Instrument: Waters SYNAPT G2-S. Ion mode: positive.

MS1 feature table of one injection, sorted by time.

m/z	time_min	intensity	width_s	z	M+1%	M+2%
417.0324	9.89	5.9e2	76	-	-	-
515.5359	9.89	3.9e2	60	-	-	-
219.1873	9.89	3.5e2	45	-	-	-
262.1282	9.95	1.1e3	15	-	-	-
247.1651	9.95	8.9e2	45	-	-	-
160.0969	9.95	6.5e2	37	-	-	-
120.1017	9.95	5.5e2	37	-	-	-
371.1006	9.95	5.3e2	56	-	-	-
209.2004	9.95	5.1e2	16	-	-	-
178.1449	9.95	4.9e2	52	-	-	-
327.1978	9.95	4.5e2	41	-	-	-
556.4400	9.95	4.5e2	25	-	-	-
115.0505	9.95	4.2e2	33	-	-	-
239.1477	9.95	2.8e2	16	-	-	-
125.1075	9.95	2.6e2	16	-	-	-
613.1804	10.03	8.4e2	113	-	-	-
415.2521	10.03	4.6e2	53	-	-	-
371.2249	10.03	4.4e2	60	-	-	-
139.1227	10.03	3.0e2	33	-	-	-
764.2047	10.03	2.8e2	37	-	-	-
224.9862	10.09	1.3e3	17	-	-	-
149.0605	10.09	4.4e2	36	-	-	-
187.1089	10.09	4.3e2	20	-	-	-
209.0122	10.09	4.0e2	28	-	-	-
109.0758	10.09	3.8e2	28	-	-	-
111.0552	10.14	1.0e3	25	-	-	-
301.1522	10.14	6.4e2	20	-	-	-
689.1903	10.14	5.9e2	45	-	-	-
688.2094	10.14	4.5e2	25	-	-	-
138.0546	10.14	4.4e2	53	-	-	-
354.2837	10.14	4.1e2	36	-	-	-
477.2968	10.14	4.0e2	88	-	-	-
306.3049	10.14	4.0e2	56	-	-	-
192.1392	10.14	3.5e2	73	-	-	-
259.2826	10.14	3.1e2	45	-	-	-
297.0448	10.14	3.0e2	68	-	-	-
130.0861	10.22	1.2e3	41	-	-	-
241.2352	10.22	8.2e2	21	-	-	-
133.0859	10.22	8.0e2	76	-	-	-
837.2267	10.22	7.5e2	40	-	-	-
375.0967	10.22	6.8e2	33	-	-	-
177.1113	10.22	6.7e2	32	-	-	-
172.0963	10.22	5.8e2	17	-	-	-
283.1734	10.22	4.9e2	52	-	-	-
177.0030	10.22	4.6e2	28	-	-	-
152.1067	10.22	3.9e2	81	-	-	-
199.1802	10.22	3.8e2	23	-	-	-
210.1851	10.22	3.8e2	65	-	-	-
468.3886	10.22	3.6e2	60	-	-	-
250.1914	10.22	3.4e2	37	-	-	-
358.0671	10.22	3.4e2	40	-	-	-
242.2843	10.22	3.1e2	33	-	-	-
156.9616	10.28	1.4e3	17	-	-	-
144.0476	10.28	1.0e3	52	-	-	-
224.1287	10.28	1.0e3	37	-	-	-
308.1865	10.28	9.5e2	24	-	-	-
145.0971	10.28	9.2e2	48	-	-	-
297.1427	10.28	8.8e2	41	-	-	-
209.1644	10.28	8.7e2	60	-	-	-
751.2275	10.28	7.4e2	25	-	-	-
536.1674	10.28	6.9e2	28	-	-	-
206.1181	10.28	6.6e2	56	-	-	-
297.2178	10.28	6.4e2	37	-	-	-
323.1956	10.28	6.3e2	45	-	-	-
194.8870	10.28	5.5e2	45	-	-	-
400.9827	10.28	4.9e2	73	-	-	-
380.1529	10.28	4.9e2	20	-	-	-
138.9513	10.28	4.7e2	20	-	-	-
195.1847	10.28	4.6e2	37	-	-	-
159.1135	10.28	4.5e2	41	-	-	-
512.4134	10.28	4.4e2	37	-	-	-
268.9784	10.28	4.1e2	52	-	-	-
309.1863	10.28	3.4e2	20	-	-	-
129.1026	10.28	3.3e2	65	-	-	-
325.2105	10.28	3.0e2	37	-	-	-
240.2684	10.36	1.1e3	61	-	-	-
282.0510	10.36	8.9e2	68	-	-	-
116.0707	10.36	8.3e2	37	-	-	-
722.5065	10.36	8.2e2	25	-	-	-
204.1230	10.36	7.4e2	20	-	-	-
207.0315	10.36	7.3e2	60	-	-	-
343.2940	10.36	6.6e2	33	-	-	-
175.1185	10.36	6.0e2	28	-	-	-
139.0506	10.36	6.0e2	32	-	-	-
255.0906	10.36	5.6e2	37	-	-	-
237.2330	10.36	3.1e2	60	-	-	-
600.4682	10.36	2.9e2	53	-	-	-
160.9012	10.42	1.2e3	20	-	-	-
192.8883	10.42	6.8e2	25	-	-	-
121.0390	10.42	4.8e2	25	-	-	-
138.0916	10.42	4.5e2	41	-	-	-
195.1128	10.42	4.3e2	40	-	-	-
221.0837	10.42	4.1e2	56	-	-	-
371.0648	10.42	3.8e2	60	-	-	-
445.2611	10.42	3.6e2	65	-	-	-
290.8838	10.50	1.0e3	20	-	-	-
335.1669	10.50	7.0e2	65	-	-	-
217.1548	10.56	1.2e3	25	-	-	-
356.8542	10.56	1.2e3	17	-	-	-
356.9124	10.56	1.1e3	15	-	-	-
200.0402	10.56	1.0e3	37	-	-	-
429.2434	10.56	6.6e2	25	-	-	-
349.1822	10.56	6.4e2	44	-	-	-
332.8947	10.56	5.3e2	25	-	-	-
511.2693	10.56	4.4e2	15	-	-	-
360.1235	10.62	1.0e3	37	-	-	-
359.2394	10.62	6.4e2	45	-	-	-
280.1850	10.62	6.1e2	20	-	-	-
537.1584	10.62	5.7e2	57	-	-	-
324.9863	10.62	5.6e2	48	-	-	-
250.9475	10.62	5.2e2	15	-	-	-
423.2177	10.62	5.1e2	57	-	-	-
305.1562	10.70	7.9e2	53	-	-	-
104.3195	10.70	7.1e2	17	-	-	-
386.1161	10.70	6.4e2	17	-	-	-
292.9597	10.70	4.5e2	15	-	-	-
423.0629	10.75	1.4e3	17	-	-	-
290.1815	10.75	1.4e3	13	-	-	-
305.0847	10.75	1.3e3	17	-	-	-
119.0078	10.75	1.1e3	17	-	-	-
168.9850	10.75	9.1e2	17	-	-	-
225.0336	10.75	7.2e2	17	-	-	-
800.2453	10.75	7.1e2	85	1	81	-
218.1085	10.75	4.1e2	57	-	-	-
413.2656	10.83	1.2e3	82	1	31	-
400.1149	10.83	9.8e2	20	-	-	-
261.0356	10.83	7.9e2	28	-	-	-
799.2404	10.83	6.5e2	125	-	-	-
514.5359	10.83	6.5e2	77	-	-	-
144.0492	10.83	5.0e2	35	-	-	-
203.0525	10.89	1.4e3	24	-	-	-
178.0588	10.89	1.3e3	17	-	-	-
317.1919	10.89	1.1e3	12	-	-	-
229.1187	10.89	8.6e2	40	-	-	-
335.1251	10.89	7.6e2	60	-	-	-
215.1260	10.89	4.3e2	65	-	-	-
219.1868	10.89	3.6e2	80	-	-	-
493.3838	10.89	3.5e2	48	-	-	-
331.2082	10.97	1.3e3	57	-	-	-
310.8772	10.97	7.5e2	15	-	-	-
173.0785	10.97	7.1e2	52	-	-	-
379.1926	10.97	6.7e2	45	-	-	-
441.2953	10.97	5.7e2	37	-	-	-
271.1510	10.97	5.6e2	48	-	-	-
170.1297	10.97	5.0e2	85	-	-	-
343.9927	10.97	4.0e2	52	-	-	-
310.1494	11.03	8.1e2	35	-	-	-
309.2168	11.03	7.6e2	97	-	-	-
396.8458	11.03	5.5e2	20	-	-	-
357.0662	11.09	7.5e2	89	-	-	-
371.0620	11.09	6.3e2	44	-	-	-
187.1440	11.09	4.3e2	28	-	-	-
212.1658	11.09	3.8e2	25	-	-	-
838.2351	11.09	3.8e2	44	-	-	-
745.3779	11.17	9.2e2	20	-	-	-
612.1699	11.17	8.0e2	73	-	-	-
195.1130	11.17	6.8e2	100	-	-	-
230.0952	11.17	4.6e2	48	-	-	-
371.0992	11.17	4.2e2	64	-	-	-
429.2345	11.17	4.1e2	28	-	-	-
265.1392	11.17	2.8e2	17	-	-	-
206.1518	11.23	9.7e2	85	-	-	-
132.0768	11.23	7.3e2	52	-	-	-
249.1446	11.23	6.3e2	24	-	-	-
248.1618	11.23	5.0e2	77	-	-	-
417.0365	11.23	4.2e2	33	-	-	-
614.1789	11.23	3.9e2	80	-	-	-
316.9789	11.23	3.7e2	68	-	-	-
266.1581	11.23	3.1e2	28	-	-	-
266.1228	11.31	1.0e3	20	-	-	-
722.5107	11.31	7.8e2	97	-	-	-
628.3885	11.31	5.7e2	20	-	-	-
503.1048	11.31	4.8e2	279	-	-	-
477.2998	11.31	4.7e2	17	-	-	-
356.1871	11.37	8.6e2	33	-	-	-
184.0919	11.37	3.9e2	73	-	-	-
209.9154	11.37	3.2e2	57	-	-	-
351.0917	11.37	3.2e2	20	-	-	-
120.1026	11.37	3.0e2	41	-	-	-
322.2123	11.44	6.0e2	113	-	-	-
133.0635	11.44	4.3e2	28	-	-	-
298.1458	11.44	3.7e2	28	-	-	-
300.2011	11.44	3.3e2	20	-	-	-
170.1378	11.44	3.1e2	28	-	-	-
153.8602	11.44	3.0e2	24	-	-	-
536.1626	11.50	1.0e3	183	-	-	-
326.9655	11.50	7.4e2	195	-	-	-
356.1924	11.50	7.3e2	40	-	-	-
241.2356	11.50	6.6e2	88	-	-	-
407.2272	11.50	6.5e2	45	-	-	-
239.1479	11.50	5.1e2	65	-	-	-
177.1254	11.50	5.0e2	25	-	-	-
120.9823	11.50	4.6e2	90	-	-	-
153.0909	11.50	4.0e2	20	-	-	-
325.2107	11.50	4.0e2	70	-	-	-
459.4724	11.50	3.8e2	85	-	-	-
285.3383	11.50	3.8e2	35	-	-	-
170.1173	11.50	3.7e2	17	-	-	-
363.3084	11.50	3.7e2	28	-	-	-
160.9013	11.56	1.2e3	57	-	-	-
